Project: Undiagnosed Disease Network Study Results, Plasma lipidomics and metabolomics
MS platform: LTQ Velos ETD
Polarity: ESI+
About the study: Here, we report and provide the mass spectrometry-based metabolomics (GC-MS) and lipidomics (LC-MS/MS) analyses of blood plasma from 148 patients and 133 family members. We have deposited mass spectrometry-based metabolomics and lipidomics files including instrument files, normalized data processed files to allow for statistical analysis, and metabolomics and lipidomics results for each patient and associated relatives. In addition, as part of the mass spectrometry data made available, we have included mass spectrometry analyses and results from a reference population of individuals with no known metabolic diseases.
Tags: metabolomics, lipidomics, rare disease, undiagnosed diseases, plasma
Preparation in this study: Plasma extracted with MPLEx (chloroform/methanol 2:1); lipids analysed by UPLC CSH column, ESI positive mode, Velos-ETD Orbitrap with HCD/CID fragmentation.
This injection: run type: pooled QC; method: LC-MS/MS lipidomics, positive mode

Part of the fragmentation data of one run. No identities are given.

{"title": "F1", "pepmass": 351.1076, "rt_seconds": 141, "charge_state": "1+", "masses": [134.944, 171.105, 172.047, 192.176, 210.147, 211.055, 218.093, 219.193, 251.186, 275.129, 289.017, 290.148, 293.091, 303.132, 305.285, 308.936, 315.191, 319.072, 323.158, 331.291, 333.210], "heights": [4, 19, 15, 4, 24, 46, 11, 17, 5, 4, 7, 5, 27, 6, 15, 5, 8, 12, 7, 17, 100]}

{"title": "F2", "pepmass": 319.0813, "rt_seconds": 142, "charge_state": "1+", "masses": [103.003, 136.077, 166.050, 188.071, 202.057, 214.085, 252.184, 256.097, 271.142, 273.125, 274.109, 284.091, 301.119, 302.102], "heights": [4, 6, 7, 26, 5, 5, 5, 83, 5, 8, 8, 34, 10, 100]}

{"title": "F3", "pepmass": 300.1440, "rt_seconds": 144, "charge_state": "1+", "masses": [282.024, 283.081], "heights": [8, 100]}

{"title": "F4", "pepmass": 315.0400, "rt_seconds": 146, "masses": [219.141, 254.252, 255.217, 283.024, 283.887, 287.152, 297.126, 298.224, 300.338], "heights": [6, 16, 20, 74, 6, 53, 100, 5, 5]}

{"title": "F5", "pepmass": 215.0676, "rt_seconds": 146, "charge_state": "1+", "masses": [71.006, 83.024, 96.949, 101.000, 118.958, 164.944, 197.075], "heights": [6, 17, 11, 22, 100, 10, 4]}

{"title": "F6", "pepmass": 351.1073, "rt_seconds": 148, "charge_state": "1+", "masses": [104.022, 123.030, 143.092, 147.973, 159.017, 163.033, 171.047, 172.048, 175.139, 207.070, 210.111, 211.135, 218.139, 219.059, 245.132, 261.939, 263.083, 273.058, 281.256, 289.007, 292.887, 304.268, 305.244, 308.336, 313.295, 315.358, 319.021, 323.121, 333.271, 337.073], "heights": [7, 8, 14, 12, 14, 31, 39, 19, 8, 9, 50, 100, 36, 35, 4, 14, 13, 8, 14, 10, 52, 4, 13, 14, 9, 6, 14, 7, 77, 13]}

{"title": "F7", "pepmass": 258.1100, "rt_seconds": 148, "masses": [104.107, 184.073], "heights": [100, 6]}

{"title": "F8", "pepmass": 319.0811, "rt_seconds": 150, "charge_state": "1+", "masses": [89.101, 95.121, 102.136, 134.097, 137.183, 161.014, 177.184, 191.039, 207.160, 215.050, 215.852, 231.196, 255.221, 259.219, 260.090, 261.753, 274.118, 276.125, 276.972, 287.060, 300.342, 301.262, 302.266], "heights": [4, 8, 5, 8, 11, 8, 9, 25, 7, 6, 11, 13, 20, 49, 4, 26, 6, 4, 7, 17, 7, 100, 68]}

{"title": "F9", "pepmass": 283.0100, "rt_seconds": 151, "masses": [88.989, 132.995, 177.098, 195.096, 221.128, 239.080, 265.234], "heights": [53, 100, 92, 22, 12, 18, 18]}

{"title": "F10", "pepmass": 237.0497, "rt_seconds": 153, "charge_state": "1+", "masses": [104.058, 119.004, 121.073, 135.096, 159.085, 163.161, 164.082, 171.176, 172.188, 177.094, 179.202, 180.913, 191.217, 195.252, 201.159, 205.011, 209.204, 219.261], "heights": [69, 12, 4, 7, 9, 8, 8, 5, 5, 4, 5, 4, 10, 6, 12, 100, 5, 48]}

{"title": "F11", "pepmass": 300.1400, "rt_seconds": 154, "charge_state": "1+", "masses": [282.114, 283.133], "heights": [11, 100]}

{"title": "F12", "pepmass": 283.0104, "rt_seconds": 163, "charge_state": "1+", "masses": [133.018, 177.052, 195.077, 209.159, 221.080, 223.190, 239.194, 251.196, 265.092, 266.218], "heights": [96, 100, 12, 9, 10, 9, 11, 12, 36, 16]}

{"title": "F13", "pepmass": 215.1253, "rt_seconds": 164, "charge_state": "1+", "masses": [83.072, 96.912, 100.953, 119.010, 133.165, 151.057, 164.984, 179.123, 183.047, 197.202], "heights": [13, 6, 19, 100, 5, 6, 15, 4, 21, 8]}

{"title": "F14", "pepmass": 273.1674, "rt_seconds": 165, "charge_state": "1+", "masses": [123.060, 132.995, 140.999, 170.959, 177.083, 183.152, 186.853, 190.902, 193.001, 197.028, 198.237, 199.150, 205.079, 214.126, 215.089, 227.256, 229.050, 230.859, 231.916, 237.115, 241.115, 243.108, 255.050, 256.026], "heights": [5, 7, 9, 6, 4, 5, 7, 7, 6, 17, 9, 7, 10, 4, 15, 4, 6, 9, 7, 5, 100, 5, 43, 10]}

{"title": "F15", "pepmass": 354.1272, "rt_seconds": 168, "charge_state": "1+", "masses": [103.076, 165.918, 231.148, 253.006, 254.030, 266.129, 279.076, 286.119, 294.136, 295.216, 296.209, 309.222, 310.119, 312.149, 322.028, 336.165, 337.180], "heights": [5, 5, 10, 100, 8, 6, 5, 7, 9, 7, 7, 9, 8, 6, 11, 21, 17]}

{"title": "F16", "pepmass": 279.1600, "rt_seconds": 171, "masses": [149.023, 183.041, 197.057, 201.053, 215.067], "heights": [100, 9, 6, 11, 6]}

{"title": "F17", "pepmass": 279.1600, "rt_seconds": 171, "masses": [148.939, 204.968, 215.080, 261.057], "heights": [25, 100, 4, 14]}

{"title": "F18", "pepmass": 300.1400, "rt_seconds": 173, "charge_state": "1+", "masses": [85.079, 164.993, 167.968, 194.133, 199.036, 226.134, 230.119, 241.065, 257.083, 264.270, 268.064, 282.155, 283.040], "heights": [9, 6, 9, 4, 7, 5, 5, 60, 4, 5, 9, 19, 100]}

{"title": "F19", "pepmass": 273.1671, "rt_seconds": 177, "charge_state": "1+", "masses": [109.077, 133.049, 145.098, 159.068, 163.065, 168.057, 169.171, 187.051, 198.061, 203.118, 205.190, 206.774, 212.244, 213.049, 215.075, 217.183, 227.205, 229.201, 231.128, 241.060, 242.084, 245.232, 255.159, 256.177, 256.836], "heights": [6, 25, 8, 4, 6, 10, 6, 5, 12, 6, 5, 5, 8, 9, 17, 4, 40, 6, 13, 21, 6, 6, 100, 27, 7]}

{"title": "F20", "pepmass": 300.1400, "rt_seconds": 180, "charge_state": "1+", "masses": [168.081, 200.076, 203.179, 240.173, 241.138, 254.194, 259.110, 265.097, 268.161, 277.170, 282.190, 283.051], "heights": [9, 6, 14, 8, 10, 6, 9, 4, 10, 4, 33, 100]}

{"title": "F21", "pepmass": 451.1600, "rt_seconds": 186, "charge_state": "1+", "masses": [165.031, 175.016, 231.078, 313.120, 321.029, 331.130, 339.040, 369.183, 377.092, 387.193, 395.102, 433.154, 451.165], "heights": [15, 6, 8, 4, 6, 100, 12, 8, 42, 58, 92, 54, 44]}

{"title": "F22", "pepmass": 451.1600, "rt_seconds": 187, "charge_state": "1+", "masses": [331.133, 387.154, 395.045, 433.111], "heights": [5, 65, 100, 60]}

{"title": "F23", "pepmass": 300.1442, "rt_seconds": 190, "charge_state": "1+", "masses": [99.035, 125.023, 156.194, 166.110, 167.064, 168.015, 170.914, 180.975, 187.961, 214.147, 215.123, 237.099, 240.083, 241.054, 242.171, 254.107, 258.891, 265.255, 268.236, 282.092, 283.063], "heights": [14, 4, 4, 7, 6, 5, 4, 6, 5, 5, 5, 4, 8, 35, 7, 9, 4, 7, 5, 43, 100]}

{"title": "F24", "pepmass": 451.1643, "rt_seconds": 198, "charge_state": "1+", "masses": [331.047, 387.103, 394.998, 433.043], "heights": [4, 58, 100, 51]}

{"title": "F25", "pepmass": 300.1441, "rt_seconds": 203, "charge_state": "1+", "masses": [86.049, 114.061, 123.080, 155.160, 164.880, 167.947, 169.137, 191.055, 198.118, 200.069, 214.236, 216.022, 223.247, 226.129, 236.095, 240.057, 241.117, 242.290, 244.155, 246.243, 254.248, 258.987, 264.160, 268.291, 271.782, 277.857, 282.128, 283.205], "heights": [46, 22, 13, 4, 10, 10, 34, 6, 4, 5, 5, 5, 9, 5, 11, 6, 21, 9, 5, 4, 27, 6, 13, 6, 6, 10, 50, 100]}

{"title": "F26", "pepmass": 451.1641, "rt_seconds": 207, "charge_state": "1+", "masses": [331.092, 387.094, 395.027, 433.096], "heights": [4, 55, 100, 52]}

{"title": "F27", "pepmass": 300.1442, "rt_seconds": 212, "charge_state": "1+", "masses": [86.089, 137.133, 163.025, 167.988, 172.089, 176.205, 198.141, 199.955, 223.192, 225.084, 237.263, 239.148, 240.156, 241.024, 242.026, 254.284, 255.177, 264.325, 266.209, 282.165, 283.012], "heights": [19, 11, 9, 12, 7, 8, 7, 4, 11, 4, 5, 5, 19, 5, 6, 9, 14, 19, 6, 100, 93]}

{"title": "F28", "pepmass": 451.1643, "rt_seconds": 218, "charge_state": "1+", "masses": [387.072, 395.002, 433.057], "heights": [52, 100, 48]}

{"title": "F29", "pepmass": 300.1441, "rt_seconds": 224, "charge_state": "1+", "masses": [109.095, 168.019, 209.043, 212.171, 238.115, 240.087, 241.216, 242.210, 259.105, 264.278, 265.074, 266.123, 282.087, 283.042], "heights": [5, 8, 5, 6, 6, 6, 6, 5, 5, 5, 7, 7, 39, 100]}

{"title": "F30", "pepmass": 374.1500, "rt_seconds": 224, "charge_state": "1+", "masses": [148.051, 176.082, 177.086], "heights": [5, 100, 19]}

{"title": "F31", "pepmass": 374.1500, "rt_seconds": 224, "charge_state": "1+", "masses": [148.054, 176.021, 177.022, 338.196, 355.245, 356.190, 357.109], "heights": [7, 100, 21, 6, 4, 11, 5]}

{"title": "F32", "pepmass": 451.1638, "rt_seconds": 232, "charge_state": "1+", "masses": [331.071, 387.125, 395.019, 433.049], "heights": [4, 52, 100, 53]}

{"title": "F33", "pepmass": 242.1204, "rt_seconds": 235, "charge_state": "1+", "masses": [142.094, 149.003, 163.931, 166.014, 168.988, 181.872, 182.827, 184.125, 186.053, 193.010, 195.187, 195.952, 199.238, 200.059, 206.181, 207.083, 210.132, 214.136, 219.010, 224.112, 225.047], "heights": [5, 4, 11, 11, 9, 61, 5, 5, 11, 7, 7, 13, 7, 7, 6, 24, 8, 14, 10, 100, 34]}

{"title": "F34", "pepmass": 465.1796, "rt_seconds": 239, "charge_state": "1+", "masses": [331.107, 387.124, 409.039, 433.103], "heights": [4, 65, 60, 100]}

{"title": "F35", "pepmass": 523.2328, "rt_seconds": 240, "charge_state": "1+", "masses": [424.767, 463.185, 465.117, 487.334, 504.492, 505.242, 506.231], "heights": [7, 10, 100, 7, 10, 15, 4]}

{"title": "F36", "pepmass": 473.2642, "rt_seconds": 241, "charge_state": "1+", "masses": [193.100, 199.179, 209.118, 237.185, 253.146, 325.270, 329.276, 337.160, 343.175, 357.132, 371.265, 375.112, 377.240, 385.195, 398.412, 399.336, 409.091, 413.101, 413.839, 415.165, 416.044, 417.093, 418.098, 419.375, 427.308, 428.889, 430.935, 431.668, 436.392, 437.342, 441.361, 442.238, 454.366, 455.272, 456.302, 464.053], "heights": [5, 7, 6, 5, 9, 6, 19, 7, 8, 9, 18, 11, 5, 6, 5, 5, 46, 16, 13, 26, 5, 11, 6, 5, 6, 5, 9, 14, 6, 22, 9, 7, 26, 100, 28, 8]}

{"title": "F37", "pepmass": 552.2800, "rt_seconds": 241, "masses": [387.195, 391.794, 433.155, 465.179, 471.760, 489.772], "heights": [4, 63, 5, 7, 100, 25]}

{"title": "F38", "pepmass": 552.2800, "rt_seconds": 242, "masses": [195.038, 239.063, 240.056, 283.143, 327.160, 375.249, 377.007, 391.925, 393.127, 416.224, 453.774, 454.876, 464.087, 465.090, 489.041, 492.298, 494.101, 495.023, 516.315, 533.379, 534.344, 535.280, 543.518], "heights": [7, 17, 7, 9, 15, 4, 5, 6, 6, 6, 10, 7, 5, 100, 6, 12, 15, 5, 5, 13, 35, 19, 19]}

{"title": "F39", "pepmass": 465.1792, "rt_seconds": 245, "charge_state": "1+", "masses": [331.060, 387.107, 409.011, 433.057], "heights": [5, 65, 78, 100]}

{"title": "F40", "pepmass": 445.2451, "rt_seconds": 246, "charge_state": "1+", "masses": [145.106, 175.967, 186.208, 253.257, 284.870, 300.147, 314.278, 343.131, 359.032, 364.837, 445.245], "heights": [12, 7, 8, 9, 37, 18, 8, 10, 8, 22, 100]}
